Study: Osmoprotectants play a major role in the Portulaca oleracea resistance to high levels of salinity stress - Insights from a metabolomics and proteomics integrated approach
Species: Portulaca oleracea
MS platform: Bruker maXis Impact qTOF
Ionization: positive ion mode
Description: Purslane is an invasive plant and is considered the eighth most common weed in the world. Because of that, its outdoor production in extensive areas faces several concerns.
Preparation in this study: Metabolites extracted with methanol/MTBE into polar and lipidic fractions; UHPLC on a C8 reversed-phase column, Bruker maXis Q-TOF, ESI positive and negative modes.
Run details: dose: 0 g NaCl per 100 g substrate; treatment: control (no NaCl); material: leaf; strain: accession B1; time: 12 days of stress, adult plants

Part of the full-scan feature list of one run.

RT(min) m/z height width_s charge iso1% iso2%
7.58 681.161 9.7e2 3 - - -
7.58 816.928 9.5e2 17 - - -
7.58 406.329 1.0e3 10 - - -
7.59 371.229 9.2e2 7 - - -
7.61 378.901 1.1e3 49 - - -
7.61 341.306 9.8e2 13 - - -
7.61 641.591 9.1e2 12 - - -
7.61 971.708 8.8e2 2 - - -
7.61 752.040 8.2e2 5 - - -
7.62 430.913 1.1e3 19 - - -
7.63 720.191 1.2e3 12 - - -
7.63 324.152 9.7e2 20 - - -
7.63 571.389 9.3e2 9 - - -
7.63 495.834 9.0e2 4 - - -
7.64 1042.247 9.5e2 8 - - -
7.64 758.223 9.1e2 59 - - -
7.65 874.970 9.5e2 12 - - -
7.66 797.918 8.9e2 5 - - -
7.66 817.263 8.5e2 20 - - -
7.67 315.157 1.2e3 49 - - -
7.67 983.705 9.1e2 10 - - -
7.67 377.327 8.1e2 16 - - -
7.68 797.581 1.2e3 30 - - -
7.68 836.610 9.2e2 16 - - -
7.68 720.526 8.5e2 10 - - -
7.69 640.588 1.7e3 13 - - -
7.69 661.816 9.1e2 4 - - -
7.69 758.555 8.1e2 3 - - -
7.70 353.267 1.1e3 33 - - -
7.70 954.686 1.1e3 102 - - -
7.70 495.831 8.6e2 3 - - -
7.71 868.123 1.2e3 54 - - -
7.71 433.333 8.5e2 4 - - -
7.72 1013.227 1.1e3 8 - - -
7.72 700.510 1.0e3 7 - - -
7.73 362.866 9.7e2 4 - - -
7.73 360.323 9.5e2 30 - - -
7.75 327.079 1.0e3 5 - - -
7.75 810.080 8.9e2 5 - - -
7.75 429.374 8.1e2 6 - - -
7.75 781.058 8.1e2 6 - - -
7.76 388.255 1.0e3 74 - - -
7.77 623.032 1.0e3 29 - - -
7.77 896.643 9.7e2 45 - - -
7.77 894.317 9.6e2 28 - - -
7.77 874.969 8.6e2 7 - - -
7.77 473.829 8.1e2 6 - - -
7.78 835.940 9.4e2 9 - - -
7.78 322.914 8.6e2 5 - - -
7.78 642.802 8.4e2 15 - - -
7.79 438.379 1.0e3 36 - - -
7.79 739.873 8.2e2 5 - - -
7.80 844.681 1.4e3 20 - - -
7.80 424.364 8.8e2 13 - - -
7.80 832.242 8.4e2 9 - - -
7.81 371.102 9.1e2 6 - - -
7.83 797.246 8.7e2 20 - - -
7.85 816.594 1.1e3 4 - - -
7.85 926.164 1.0e3 9 - - -
7.85 809.580 9.4e2 31 - - -
7.87 817.261 1.2e3 6 - - -
7.87 615.536 1.1e3 12 - - -
7.88 430.914 1.1e3 15 - - -
7.88 855.958 8.9e2 6 - - -
7.88 354.285 1.2e3 85 - - -
7.88 739.204 8.9e2 11 - - -
7.89 894.654 8.2e2 9 - - -
7.90 424.897 1.3e3 18 - - -
7.90 653.490 1.2e3 14 - - -
7.90 816.924 9.5e2 3 - - -
7.90 345.137 9.2e2 11 - - -
7.91 550.630 1.1e3 14 - - -
7.91 874.970 9.4e2 4 - - -
7.91 297.243 8.5e2 4 - - -
7.92 758.554 1.1e3 24 - - -
7.93 489.808 1.6e3 4 - - -
7.94 362.927 2.0e3 40 - - -
7.94 371.227 8.4e2 4 - - -
7.95 471.797 1.1e3 11 - - -
7.95 971.706 8.0e2 4 - - -
7.96 512.417 8.4e2 12 - - -
7.97 681.495 1.0e3 52 - - -
7.97 642.804 9.2e2 10 - - -
7.98 720.526 8.4e2 4 - - -
7.99 344.229 1.3e3 64 - - -
7.99 780.559 1.1e3 62 - - -
8.00 855.624 1.1e3 14 - - -
8.00 933.013 8.8e2 14 - - -
8.00 406.330 8.7e2 29 - - -
8.01 803.574 1.1e3 9 - - -
8.02 959.964 8.5e2 9 - - -
8.02 952.696 8.5e2 16 - - -
8.03 345.136 1.0e3 8 - - -
8.03 836.610 8.2e2 10 - - -
8.03 955.185 1.0e3 50 - - -
8.03 299.162 9.6e2 12 - - -
8.03 781.061 8.3e2 8 - - -
8.04 926.166 9.2e2 8 - - -
8.04 835.940 8.7e2 5 - - -
8.05 371.229 9.1e2 22 - - -
8.06 720.192 1.0e3 17 - - -
8.08 324.153 1.0e3 72 - - -
8.08 839.102 9.2e2 27 - - -
8.08 925.763 1.1e3 69 - - -
8.09 301.142 1.9e3 54 - - -
8.09 789.596 1.7e3 13 - - -
8.09 297.243 1.2e3 12 - - -
8.09 424.364 8.9e2 8 - - -
8.09 739.540 8.8e2 5 - - -
8.09 810.082 8.5e2 6 - - -
8.09 489.807 8.1e2 7 - - -
8.10 983.705 1.0e3 8 2 78 -
8.10 894.317 8.3e2 6 - - -
8.11 777.899 1.1e3 17 - - -
8.11 867.622 1.0e3 32 - - -
8.11 832.242 8.5e2 7 - - -
8.12 828.649 1.3e3 14 - - -
8.13 896.644 9.4e2 10 - - -
8.13 1041.741 8.7e2 5 - - -
8.13 397.272 1.0e3 36 - - -
8.13 363.313 9.5e2 6 - - -
8.13 769.670 8.5e2 8 - - -
8.14 568.429 1.2e3 27 - - -
8.14 700.843 1.1e3 4 - - -
8.14 306.894 9.6e2 47 - - -
8.14 360.324 9.0e2 10 - - -
8.14 855.624 8.7e2 7 3 98 -
8.14 367.114 8.5e2 2 - - -
8.15 954.686 1.1e3 102 - - -
8.15 722.516 1.0e3 30 - - -
8.15 452.395 9.6e2 6 - - -
8.15 1012.727 8.6e2 9 - - -
8.15 739.875 8.2e2 11 - - -
8.16 882.696 9.8e2 12 - - -
8.17 913.666 1.1e3 10 - - -
8.18 327.079 8.7e2 5 - - -
8.18 926.669 8.2e2 5 - - -
8.18 768.667 1.2e3 12 - - -
8.18 836.275 1.0e3 22 - - -
8.19 339.346 1.5e3 7 - - -
8.19 569.432 1.2e3 15 - - -
8.21 790.600 1.2e3 12 - - -
8.21 874.971 1.0e3 32 3 115 -
8.21 489.808 1.0e3 13 - - -
8.21 313.276 8.6e2 7 - - -
8.21 495.833 8.0e2 5 - - -
8.22 720.192 1.1e3 7 - - -
8.22 984.712 8.4e2 3 - - -
8.23 723.018 9.9e2 11 - - -
8.24 871.700 2.0e3 14 - - -
8.24 904.834 1.1e3 82 1 76 -
8.25 1013.230 9.3e2 4 - - -
8.27 926.165 8.8e2 7 - - -
8.28 739.580 1.3e3 39 - - -
8.28 739.542 1.1e3 10 - - -
8.28 810.082 9.4e2 10 - - -
8.28 623.034 8.3e2 4 - - -
8.28 662.150 9.3e2 7 - - -
8.28 983.706 9.0e2 45 - - -
8.30 1070.768 1.1e3 11 - - -
8.30 664.465 9.7e2 46 - - -
8.30 315.157 9.2e2 7 - - -
8.30 1012.726 8.4e2 7 - - -
8.32 1048.804 1.2e3 9 - - -
8.32 855.624 9.0e2 13 - - -
8.32 468.390 9.0e2 32 - - -
8.32 623.457 8.7e2 3 - - -
8.32 573.490 8.3e2 12 - - -
8.32 681.165 8.2e2 3 - - -
8.33 359.317 8.4e2 33 - - -
8.33 984.207 1.0e3 8 - - -
8.35 700.510 1.0e3 22 - - -
8.35 523.450 8.8e2 10 - - -
8.36 431.243 1.1e3 64 - - -
8.36 816.928 1.0e3 41 3 88 -
8.37 539.424 9.9e2 12 - - -
8.37 781.061 9.2e2 12 - - -
8.38 353.267 1.2e3 30 - - -
8.38 739.204 8.4e2 3 - - -
8.38 430.913 1.2e3 33 - - -
8.38 722.518 8.9e2 8 - - -
8.39 471.795 1.8e3 5 - - -
8.39 550.630 1.2e3 20 - - -
8.39 751.538 9.8e2 31 - - -
8.39 681.494 9.2e2 3 - - -
8.39 327.078 8.3e2 4 - - -
8.40 549.408 1.0e3 31 - - -
8.40 832.243 1.0e3 10 - - -
8.40 739.540 9.9e2 5 3 96 -
8.41 797.581 1.1e3 77 - - -
8.41 758.224 9.7e2 7 - - -
8.41 1042.250 8.9e2 13 - - -
8.42 378.901 1.0e3 7 - - -
8.42 752.039 8.6e2 12 - - -
8.43 331.922 8.1e2 5 - - -
8.43 835.942 8.6e2 15 - - -
8.44 1100.289 1.1e3 10 - - -
8.44 297.243 9.5e2 20 - - -
8.44 308.194 9.1e2 24 - - -
8.44 661.815 8.3e2 14 - - -
8.45 984.708 9.1e2 7 - - -
8.48 839.103 9.4e2 5 - - -
8.48 858.697 8.8e2 19 - - -
8.48 495.834 8.3e2 10 - - -
8.49 457.264 1.4e3 4 - - -
8.49 1012.725 1.1e3 3 - - -
8.49 867.622 1.0e3 24 - - -
8.51 700.844 1.2e3 22 3 71 -
8.51 300.929 1.0e3 4 - - -
8.51 371.229 8.3e2 11 - - -
8.52 569.432 1.7e3 22 - - -
8.52 299.260 9.5e2 10 - - -
8.52 455.316 8.9e2 2 - - -
8.53 339.346 1.3e3 79 - - -
8.53 720.192 1.0e3 25 - - -
8.53 1013.229 8.7e2 20 - - -
8.53 299.162 8.3e2 7 - - -
8.53 797.248 8.1e2 5 - - -
8.53 411.421 1.3e3 13 - - -
8.53 797.916 1.1e3 23 - - -
8.54 306.894 1.1e3 5 - - -
8.55 315.158 9.8e2 17 - - -
8.56 428.447 1.5e3 14 - - -
8.57 351.400 1.6e3 13 - - -
8.57 438.380 1.1e3 66 - - -
8.57 758.224 8.6e2 14 - - -
8.57 816.597 8.2e2 5 - - -
8.58 642.804 1.0e3 4 - - -
8.58 781.060 9.7e2 3 - - -
8.58 471.797 9.4e2 3 - - -
8.58 378.901 9.1e2 9 - - -
8.58 1041.749 8.6e2 10 - - -
8.59 360.324 8.5e2 14 - - -
8.59 473.830 8.0e2 9 - - -
8.60 777.899 8.4e2 3 - - -
8.61 681.494 1.3e3 19 - - -
8.61 345.136 1.1e3 12 - - -
8.61 1099.790 8.2e2 4 2 110 -
8.62 722.516 1.1e3 18 - - -
8.62 669.539 1.3e3 14 - - -
8.62 353.266 1.0e3 4 - - -
8.62 406.331 8.5e2 7 - - -
8.65 925.664 1.3e3 41 - - -
8.65 790.618 8.2e2 16 - - -
8.65 336.929 8.0e2 4 - - -
8.66 1012.728 9.0e2 11 - - -
8.66 431.242 8.9e2 15 - - -
8.66 897.145 8.5e2 3 - - -
8.67 785.664 1.1e3 21 - - -
8.67 855.623 1.0e3 37 - - -
8.68 777.899 9.1e2 11 - - -
8.68 807.596 9.0e2 20 - - -
8.69 648.609 1.5e3 13 1 61 -
8.69 781.060 9.8e2 4 - - -
8.69 868.123 9.3e2 16 - - -
8.69 653.566 8.6e2 11 - - -
8.70 719.856 1.1e3 14 - - -
8.70 623.031 8.7e2 15 - - -
8.71 955.185 9.2e2 24 - - -
8.71 1041.748 8.8e2 4 - - -
8.71 839.102 8.2e2 9 - - -
8.71 322.916 8.0e2 7 - - -
8.72 800.649 9.1e2 15 - - -
8.72 359.317 8.0e2 2 - - -
8.72 568.430 1.3e3 17 - - -
8.73 297.879 1.7e3 5 - - -
8.73 926.165 8.9e2 57 - - -
8.75 739.540 1.3e3 63 - - -
8.75 550.630 8.3e2 3 - - -
8.76 816.593 8.3e2 5 - - -
8.77 468.393 1.0e3 4 - - -
8.77 821.579 1.5e3 45 - - -
8.77 473.831 1.1e3 7 - - -
8.78 306.895 9.0e2 7 - - -
8.78 739.872 8.6e2 13 - - -
8.79 345.133 1.2e3 3 - - -
8.79 388.255 1.0e3 4 - - -
8.79 780.557 8.0e2 13 - - -
8.80 664.467 1.3e3 37 - - -
8.80 315.156 1.2e3 12 - - -
8.80 433.333 8.2e2 20 - - -
8.81 810.081 9.0e2 18 - - -
8.82 661.815 1.0e3 13 - - -
8.82 461.364 1.0e3 57 - - -
8.82 308.194 1.0e3 13 - - -
8.82 377.327 8.4e2 9 - - -
8.82 720.526 8.9e2 17 - - -
8.83 509.850 1.0e3 74 - - -
8.83 700.844 1.0e3 27 - - -
8.83 310.202 9.1e2 7 - - -
8.83 397.274 9.0e2 10 - - -
8.84 1012.730 1.4e3 4 - - -
8.84 654.333 9.1e2 5 - - -
8.84 839.103 8.5e2 7 - - -
8.85 836.275 1.0e3 35 - - -
8.85 875.303 1.0e3 7 - - -
8.87 360.324 8.1e2 4 - - -
8.87 765.621 1.6e3 15 - - -
8.88 315.156 1.2e3 12 - - -
8.88 345.133 1.1e3 3 - - -
8.88 925.664 1.0e3 11 - - -
8.88 300.203 8.7e2 3 - - -
8.88 842.664 8.1e2 9 - - -
8.88 860.646 8.0e2 11 - - -
8.89 875.621 1.1e3 14 - - -
8.89 569.431 1.0e3 3 - - -
8.90 855.957 1.0e3 6 - - -
8.91 859.644 1.2e3 12 - - -
8.91 353.267 9.0e2 10 - - -
8.92 867.622 1.0e3 32 - - -
8.93 780.559 9.5e2 18 - - -
8.93 1012.724 8.4e2 5 - - -
8.94 766.626 1.5e3 12 - - -
8.94 778.233 1.0e3 59 3 92 -
8.95 959.970 8.2e2 7 - - -
8.96 809.580 1.1e3 26 - - -
8.96 367.113 9.3e2 5 - - -
8.96 781.060 8.9e2 10 - - -
8.96 752.039 8.7e2 13 - - -
8.96 1071.270 8.1e2 6 - - -
8.97 300.931 1.1e3 4 - - -
8.97 822.619 8.1e2 12 - - -
8.97 897.717 1.0e3 11 - - -
8.97 816.593 9.6e2 15 - - -
8.97 341.305 9.2e2 8 - - -
8.98 336.930 8.7e2 7 - - -
8.98 654.331 8.3e2 3 - - -
8.98 954.686 8.2e2 6 - - -
8.98 797.915 8.0e2 8 - - -
8.99 378.901 9.9e2 25 - - -
8.99 1042.250 8.8e2 13 - - -
8.99 299.259 8.2e2 7 - - -
9.00 868.124 8.4e2 5 - - -
9.01 758.220 8.0e2 4 3 102 -
9.02 764.631 9.1e2 16 - - -
9.02 797.246 8.2e2 11 - - -
9.02 896.713 1.4e3 27 - - -
9.02 345.132 1.3e3 8 - - -
9.03 681.493 1.0e3 9 - - -
9.03 354.285 9.5e2 5 - - -
9.04 569.585 1.3e3 11 - - -
9.04 816.928 1.1e3 33 - - -
9.04 345.136 1.0e3 14 - - -
9.04 331.923 1.0e3 4 - - -
9.04 1071.270 9.9e2 9 - - -
9.06 874.632 8.6e2 5 - - -
9.07 778.235 1.0e3 14 - - -
9.07 831.664 1.0e3 5 - - -
9.07 347.368 9.6e2 5 - - -
9.08 885.716 1.0e3 17 - - -
9.08 739.872 8.5e2 9 - - -
9.09 1013.228 1.2e3 10 - - -
9.09 324.155 8.4e2 5 - - -
9.10 720.192 1.2e3 22 - - -
9.10 983.705 9.1e2 6 - - -
9.10 308.194 8.0e2 2 - - -
9.11 299.259 9.3e2 7 - - -
9.11 700.511 8.0e2 4 - - -
9.12 723.017 1.0e3 3 - - -
9.12 397.273 1.0e3 9 - - -
9.12 1070.768 9.6e2 3 - - -
9.12 836.610 9.4e2 25 - - -
9.12 758.555 8.3e2 4 3 119 -
9.12 896.642 1.4e3 18 - - -
9.12 290.184 8.1e2 5 - - -
9.13 433.333 1.0e3 6 - - -
9.14 751.537 9.2e2 21 - - -
9.14 954.687 8.1e2 19 - - -
9.15 750.621 1.2e3 4 - - -
9.15 722.517 8.5e2 11 - - -
9.17 884.712 1.3e3 18 - - -
9.17 308.195 1.1e3 26 - - -
9.17 855.955 1.1e3 11 - - -
9.17 983.707 9.8e2 19 - - -
9.17 300.894 9.1e2 3 - - -
9.17 835.942 8.8e2 2 - - -
9.19 430.913 1.2e3 55 - - -
9.19 359.317 9.6e2 6 - - -
9.19 897.143 9.4e2 32 - - -
9.19 353.266 8.9e2 11 - - -
9.19 810.080 8.0e2 6 - - -
9.20 830.666 1.1e3 16 - - -
9.20 797.582 9.7e2 6 - - -
9.21 642.807 8.9e2 2 - - -
9.22 324.153 1.2e3 18 - - -
9.22 868.124 9.5e2 32 - - -
9.22 1041.747 8.0e2 3 - - -
9.22 693.497 9.8e2 6 - - -
9.23 817.264 9.0e2 4 - - -
9.23 424.364 8.5e2 20 - - -
9.23 1012.724 8.4e2 6 - - -
9.24 797.246 1.0e3 7 - - -
9.24 306.894 9.3e2 28 - - -
9.25 904.835 1.2e3 90 - - -
9.25 297.878 1.1e3 4 - - -
9.26 353.267 8.9e2 6 - - -
9.27 719.857 1.1e3 12 - - -
9.27 486.308 1.0e3 29 - - -
9.27 764.633 9.0e2 21 - - -
9.27 297.243 1.0e3 78 - - -
